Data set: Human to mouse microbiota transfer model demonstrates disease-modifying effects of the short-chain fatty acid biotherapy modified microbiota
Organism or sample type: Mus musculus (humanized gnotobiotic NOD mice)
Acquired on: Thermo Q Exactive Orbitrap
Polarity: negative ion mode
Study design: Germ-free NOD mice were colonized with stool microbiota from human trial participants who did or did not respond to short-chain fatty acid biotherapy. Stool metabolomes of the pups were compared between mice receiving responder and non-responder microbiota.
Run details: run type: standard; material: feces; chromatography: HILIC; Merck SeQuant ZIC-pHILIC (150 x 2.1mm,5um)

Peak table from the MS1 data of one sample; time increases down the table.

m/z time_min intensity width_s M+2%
145.052 0.34 9.0e4 9 -
107.036 0.35 1.3e5 11 -
132.057 0.35 1.1e5 8 -
121.052 0.35 5.2e4 12 -
90.971 0.39 1.3e5 9 -
90.971 0.49 1.2e5 9 -
130.041 0.63 7.1e4 5 -
90.971 0.65 1.2e5 10 -
101.981 0.86 1.2e5 67 -
136.051 0.89 1.2e5 4 -
124.051 0.89 8.6e4 4 -
163.062 0.89 8.6e4 5 -
122.036 0.89 8.3e4 4 -
110.036 0.89 7.1e4 4 -
148.052 0.89 6.7e4 4 -
91.030 0.89 6.6e4 23 -
95.025 0.89 5.8e4 4 -
134.036 0.89 5.8e4 4 -
133.052 0.89 4.9e4 9 -
113.036 0.89 4.7e4 4 -
125.035 0.89 4.7e4 5 -
111.020 0.89 4.6e4 6 -
175.062 0.89 4.4e4 6 -
177.078 0.89 4.1e4 4 -
149.047 0.89 3.3e4 7 -
172.958 0.89 3.1e4 7 -
132.057 1.30 1.0e5 8 -
121.052 1.30 4.6e4 8 -
136.052 1.48 1.1e5 4 -
145.052 1.48 1.1e5 4 -
163.062 1.48 9.4e4 4 -
120.057 1.48 7.6e4 6 -
92.025 1.48 7.4e4 4 -
148.052 1.48 6.7e4 6 -
150.067 1.48 6.4e4 4 -
110.036 1.48 6.0e4 4 -
130.041 1.48 5.9e4 4 -
133.052 1.48 5.9e4 7 -
122.036 1.48 5.8e4 6 -
138.067 1.48 5.7e4 4 -
134.036 1.48 5.3e4 4 -
186.078 1.48 4.8e4 4 -
175.062 1.48 4.2e4 6 -
147.067 1.48 3.9e4 9 -
134.072 1.48 3.6e4 7 -
149.047 1.48 3.1e4 8 -
101.981 1.56 1.2e5 62 -
100.988 1.64 3.6e4 8 -
145.052 1.98 1.0e5 8 -
148.052 1.98 5.6e4 6 -
148.052 2.21 1.6e5 4 -
122.036 2.21 1.2e5 4 -
175.062 2.21 1.1e5 4 -
150.067 2.21 1.1e5 4 -
120.057 2.21 1.1e5 4 -
159.067 2.21 9.2e4 4 -
134.036 2.21 9.0e4 4 -
133.052 2.21 8.4e4 4 -
131.036 2.21 7.8e4 4 -
202.073 2.21 7.1e4 5 -
110.036 2.21 7.0e4 8 -
135.067 2.21 6.9e4 5 -
138.067 2.21 6.5e4 4 -
147.067 2.21 6.2e4 4 -
189.078 2.21 6.2e4 4 -
130.041 2.21 6.1e4 4 -
177.078 2.21 5.7e4 10 -
95.025 2.21 5.7e4 4 -
186.078 2.21 5.7e4 5 -
118.041 2.21 5.5e4 4 -
162.067 2.21 5.4e4 5 -
173.083 2.21 5.4e4 4 -
161.047 2.21 5.1e4 6 -
149.047 2.21 4.8e4 6 -
198.078 2.21 3.8e4 10 -
144.057 2.21 3.4e4 12 -
392.855 2.29 3.2e4 85 -
150.067 2.52 1.6e5 4 -
124.051 2.52 1.6e5 4 -
175.062 2.52 1.5e5 6 -
159.067 2.52 1.5e5 5 -
133.052 2.52 1.3e5 4 -
123.056 2.52 1.3e5 5 -
162.067 2.52 1.2e5 5 -
147.067 2.52 1.2e5 4 -
130.041 2.52 1.1e5 4 -
177.078 2.52 1.1e5 6 -
138.067 2.52 1.1e5 4 -
149.047 2.52 9.4e4 5 -
189.078 2.52 9.1e4 4 -
186.078 2.52 8.3e4 5 -
118.041 2.52 8.2e4 5 -
121.041 2.52 7.1e4 6 -
187.062 2.52 7.1e4 5 -
161.046 2.52 6.5e4 5 -
144.057 2.52 6.2e4 8 -
198.078 2.52 6.1e4 6 -
172.958 2.52 6.0e4 4 -
134.072 2.52 5.8e4 6 -
125.036 2.52 5.6e4 8 -
173.046 2.52 5.0e4 6 -
201.078 2.52 5.0e4 5 -
135.056 2.52 4.5e4 5 -
107.025 2.52 4.3e4 6 -
165.078 2.52 4.3e4 8 -
184.062 2.52 4.2e4 8 -
108.020 2.52 3.9e4 9 -
210.079 2.52 3.9e4 6 -
143.083 2.52 3.8e4 6 -
138.031 2.52 3.8e4 10 -
90.971 2.57 1.3e5 111 -
148.051 2.72 1.4e5 4 -
136.052 2.72 1.3e5 4 -
145.052 2.72 1.2e5 5 -
122.036 2.72 9.3e4 4 -
150.067 2.72 9.2e4 4 -
134.036 2.72 8.9e4 4 -
133.052 2.72 8.2e4 4 -
175.062 2.72 7.4e4 4 -
147.067 2.72 6.5e4 4 -
130.041 2.72 6.3e4 4 -
135.067 2.72 5.3e4 3 -
149.047 2.72 4.9e4 4 -
173.083 2.72 4.2e4 6 -
202.073 2.72 4.0e4 4 -
161.046 2.72 3.9e4 7 -
148.052 2.85 1.4e5 4 -
91.030 2.85 1.3e5 4 -
124.051 2.85 1.3e5 4 -
120.057 2.85 1.2e5 4 -
122.036 2.85 1.1e5 4 -
111.056 2.85 1.0e5 4 -
150.067 2.85 1.0e5 4 -
175.062 2.85 9.2e4 6 -
134.036 2.85 8.6e4 4 -
133.052 2.85 8.1e4 4 -
162.067 2.85 7.9e4 4 -
97.041 2.85 7.8e4 4 -
138.067 2.85 7.4e4 4 -
110.036 2.85 7.4e4 4 -
95.025 2.85 7.2e4 4 -
147.067 2.85 5.4e4 6 -
105.046 2.85 5.3e4 4 -
125.035 2.85 4.5e4 10 -
107.025 2.85 4.5e4 6 -
173.083 2.85 4.3e4 4 -
127.051 2.85 4.1e4 6 -
101.981 2.95 1.0e5 69 -
132.057 2.99 1.2e5 6 -
130.041 2.99 6.9e4 7 -
148.052 2.99 6.0e4 6 -
666.059 3.03 7.9e4 16 22
736.137 3.07 3.2e4 17 -
649.124 3.09 4.5e4 15 -
441.203 3.11 5.5e4 27 -
171.067 3.17 1.6e5 5 -
91.030 3.17 1.6e5 4 -
147.067 3.17 1.5e5 4 -
189.078 3.17 1.5e5 5 -
162.067 3.17 1.4e5 9 -
138.067 3.17 1.4e5 5 -
186.078 3.17 1.4e5 4 -
123.056 3.17 1.4e5 5 -
130.041 3.17 1.2e5 5 -
118.041 3.17 1.1e5 4 -
110.036 3.17 1.1e5 5 -
111.056 3.17 1.0e5 5 -
97.041 3.17 9.7e4 4 -
173.083 3.17 9.4e4 6 -
161.047 3.17 9.4e4 5 -
187.062 3.17 9.1e4 4 -
95.025 3.17 9.0e4 4 -
105.046 3.17 9.0e4 4 -
125.035 3.17 8.4e4 8 -
121.041 3.17 8.2e4 6 -
201.078 3.17 8.1e4 4 -
92.025 3.17 8.0e4 4 -
98.025 3.17 7.1e4 5 -
127.051 3.17 6.4e4 6 -
135.056 3.17 6.4e4 5 -
111.020 3.17 6.0e4 6 -
184.062 3.17 5.7e4 8 -
112.040 3.17 5.5e4 4 -
200.094 3.17 5.3e4 3 -
113.035 3.17 5.1e4 5 -
173.046 3.17 5.1e4 4 -
321.210 3.17 3.8e4 24 -
441.252 3.19 7.8e4 22 -
699.477 3.19 5.0e4 32 -
469.283 3.19 3.3e4 17 -
337.205 3.22 1.4e5 25 -
381.231 3.22 8.3e4 23 -
398.229 3.24 3.8e4 23 -
421.226 3.25 6.7e4 22 -
425.257 3.27 4.7e4 24 -
385.118 3.27 3.5e4 14 -
717.481 3.28 8.0e4 17 -
311.296 3.28 7.9e4 19 -
485.279 3.28 4.9e4 21 -
124.001 3.28 3.3e4 29 -
